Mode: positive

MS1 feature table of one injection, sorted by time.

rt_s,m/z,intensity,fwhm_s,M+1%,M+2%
302,649.257,3.5e1,4,-,-
302,207.103,2.8e1,3,-,-
302,493.138,5.1e1,4,-,-
302,738.120,4.6e1,2,-,-
302,701.183,4.1e1,3,-,-
303,237.117,2.8e1,3,-,-
304,131.087,1.6e1,4,-,-
304,110.020,1.8e1,19,-,-
305,594.276,4.2e1,7,-,-
305,689.209,2.1e1,5,-,-
305,348.084,2.1e1,3,-,-
306,141.963,3.6e1,16,-,-
306,447.190,4.6e1,2,-,-
306,177.062,2.1e1,2,-,-
306,163.061,2.0e1,2,-,-
307,838.406,2.6e1,3,-,-
307,839.076,2.9e1,3,79,-
308,594.270,6.2e1,6,-,-
308,552.264,3.3e1,4,-,-
308,133.104,2.5e1,3,-,-
309,393.207,3.6e1,4,-,-
310,640.196,3.2e1,3,-,-
310,774.253,2.9e1,2,-,-
311,793.205,1.5e1,3,-,-
311,111.986,2.3e1,39,-,-
312,504.205,2.2e1,3,-,-
312,434.123,2.8e1,3,-,-
313,297.229,2.2e1,4,-,-
314,123.046,1.9e1,3,-,-
314,263.977,3.6e1,4,-,-
314,105.033,2.6e1,3,-,-
315,401.167,3.0e1,6,-,-
315,452.011,1.6e1,4,-,-
316,862.197,4.1e1,3,-,-
316,158.006,1.6e1,5,-,-
317,1351.325,6.0e1,3,-,-
317,590.088,2.8e1,5,-,-
317,493.347,1.9e1,2,-,-
318,1530.312,6.5e1,3,86,-
318,588.084,5.7e1,5,-,-
318,1477.411,3.3e1,3,-,-
318,589.096,2.1e1,2,-,-
318,731.256,2.0e1,3,-,-
318,541.132,1.5e1,4,-,-
318,592.061,6.3e1,3,-,-
318,757.201,5.1e1,3,-,-
318,522.262,4.7e1,4,-,-
318,525.136,4.4e1,4,-,-
318,1017.257,2.7e1,3,65,-
318,1007.262,2.1e1,4,-,-
319,509.134,2.9e1,5,-,-
319,591.078,1.6e1,3,-,-
320,799.171,5.1e1,3,41,-
320,209.089,1.5e1,5,-,-
321,393.192,5.6e1,2,-,-
321,209.157,4.8e1,3,-,-
321,507.123,2.5e1,5,-,-
321,758.185,1.6e1,3,-,-
321,416.270,5.0e1,3,-,-
321,993.275,1.8e1,4,-,-
321,948.461,1.7e1,4,-,-
322,141.963,3.5e1,3,-,-
322,424.121,3.3e1,3,-,-
322,158.008,2.1e1,3,-,-
324,815.202,2.8e1,4,-,-
324,449.111,2.0e1,4,-,-
325,520.233,3.8e1,8,-,-
325,158.005,2.3e1,4,-,-
325,347.081,2.7e1,2,-,-
326,154.996,2.1e1,3,-,-
326,149.025,1.6e1,4,-,-
326,684.197,1.5e1,2,-,-
327,741.207,2.0e1,7,-,-
328,491.125,5.0e1,4,-,-
329,186.961,4.0e1,18,-,-
330,741.221,2.5e1,5,-,-
331,772.234,2.0e1,3,-,-
332,714.208,5.9e1,3,-,-
332,671.203,5.6e1,3,-,-
332,771.219,4.6e1,6,-,-
332,515.159,3.3e1,3,-,-
333,715.192,6.0e1,3,41,-
333,802.239,5.2e1,4,37,-
333,835.273,4.5e1,4,-,-
333,711.193,1.6e1,4,-,-
334,717.213,1.6e1,2,-,-
335,128.955,5.9e1,62,-,-
335,595.301,2.1e1,2,-,-
335,145.934,1.4e1,11,-,-
336,141.964,3.2e1,16,-,-
336,130.970,6.1e1,67,-,-
336,158.007,2.1e1,13,-,-
338,829.195,3.0e1,4,-,-
339,563.288,4.4e1,3,-,-
340,771.243,4.1e1,3,-,-
340,437.161,3.7e1,3,-,-
341,859.211,2.3e1,4,-,-
341,568.171,2.3e1,3,-,-
341,209.083,1.6e1,4,-,-
342,110.020,2.3e1,10,-,-
342,409.208,2.1e1,5,-,-
342,431.195,3.2e1,4,-,-
342,409.219,2.0e1,4,-,-
343,773.256,3.2e1,5,-,-
343,741.207,2.5e1,3,-,-
343,154.998,1.6e1,5,-,-
344,115.968,1.8e1,15,-,-
344,159.972,1.6e1,5,-,-
345,772.235,4.5e1,4,-,-
345,285.174,4.3e1,3,-,-
346,680.207,3.2e1,4,-,-
346,141.966,3.0e1,5,-,-
346,332.093,2.1e1,5,-,-
347,158.007,2.6e1,9,-,-
348,595.310,3.2e1,3,-,-
348,613.307,2.7e1,5,-,-
348,659.168,2.6e1,4,-,-
348,271.195,4.1e1,3,-,-
349,1571.795,1.7e1,5,-,-
350,468.236,5.9e1,3,-,-
350,113.967,6.2e1,66,-,-
350,186.960,3.3e1,6,-,-
351,323.083,2.6e1,3,-,-
352,141.962,3.9e1,8,-,-
352,210.026,2.4e1,3,-,-
352,169.983,1.9e1,5,-,-
352,306.028,1.6e1,3,-,-
353,115.968,2.1e1,9,-,-
354,237.963,5.4e1,5,-,-
354,112.961,1.5e1,3,-,-
354,139.041,5.4e1,3,-,-
354,775.222,4.2e1,3,-,-
354,233.986,2.5e1,3,-,-
354,121.032,2.4e1,3,-,-
355,689.217,3.0e1,4,-,-
355,341.145,2.2e1,3,-,-
355,1480.197,1.5e1,4,-,-
356,527.162,2.3e1,2,-,-
357,159.972,1.7e1,3,-,-
357,154.990,1.6e1,5,-,-
357,493.138,1.5e1,9,-,-
359,687.208,3.4e1,4,62,-
359,211.140,1.5e1,4,-,-
361,111.987,2.3e1,14,-,-
362,673.245,2.3e1,2,-,-
362,469.116,5.1e1,4,-,-
362,631.172,3.3e1,4,-,-
362,171.999,1.7e1,7,-,-
363,353.089,4.3e1,4,-,-
363,110.019,2.0e1,15,-,-
364,775.217,5.6e1,5,-,-
364,353.095,2.5e1,7,-,-
365,113.967,6.4e1,98,-,-
365,659.204,5.5e1,5,-,-
365,527.160,1.9e1,5,-,-
366,331.089,2.6e1,3,-,-
368,690.228,3.9e1,6,-,-
368,186.962,4.4e1,15,-,-
368,817.241,2.2e1,3,-,-
369,112.964,1.6e1,8,-,-
369,145.932,1.5e1,5,-,-
370,211.137,2.2e1,3,-,-
370,154.996,1.6e1,2,-,-
371,141.963,4.2e1,16,-,-
372,128.955,5.3e1,15,-,-
372,130.013,1.7e1,7,-,-
372,477.149,2.1e1,3,-,-
373,823.347,2.6e1,3,-,-
373,478.146,2.2e1,3,-,-
373,141.960,3.4e1,6,-,-
373,115.079,2.1e1,4,-,-
375,110.022,1.7e1,4,-,-
376,287.066,3.5e1,5,-,-
376,171.995,1.8e1,3,-,-
377,331.090,1.6e1,4,-,-
377,689.221,5.7e1,4,39,-
377,158.006,2.6e1,14,-,-
378,643.376,3.0e1,3,-,-
378,806.340,1.8e1,2,-,-
379,301.257,6.1e1,3,25,-
379,179.147,5.0e1,5,22,-
379,714.305,3.6e1,5,-,-
379,257.233,2.9e1,3,-,-
379,399.201,2.8e1,4,-,-
379,463.311,1.8e1,4,-,-
380,613.170,5.5e1,4,-,-
380,714.291,3.4e1,6,-,-
380,612.174,1.8e1,5,-,-
381,669.185,6.2e1,4,-,-
381,145.936,1.6e1,5,-,-
382,669.195,4.7e1,5,-,-
382,110.019,2.3e1,7,-,-
382,171.999,1.5e1,5,-,-
382,442.272,3.2e1,4,-,-
383,479.156,1.6e1,5,-,-
384,557.174,6.7e1,4,-,-
384,281.235,4.1e1,4,-,-
384,796.288,3.1e1,4,-,-
384,600.352,2.8e1,4,-,-
384,801.237,2.6e1,3,-,-
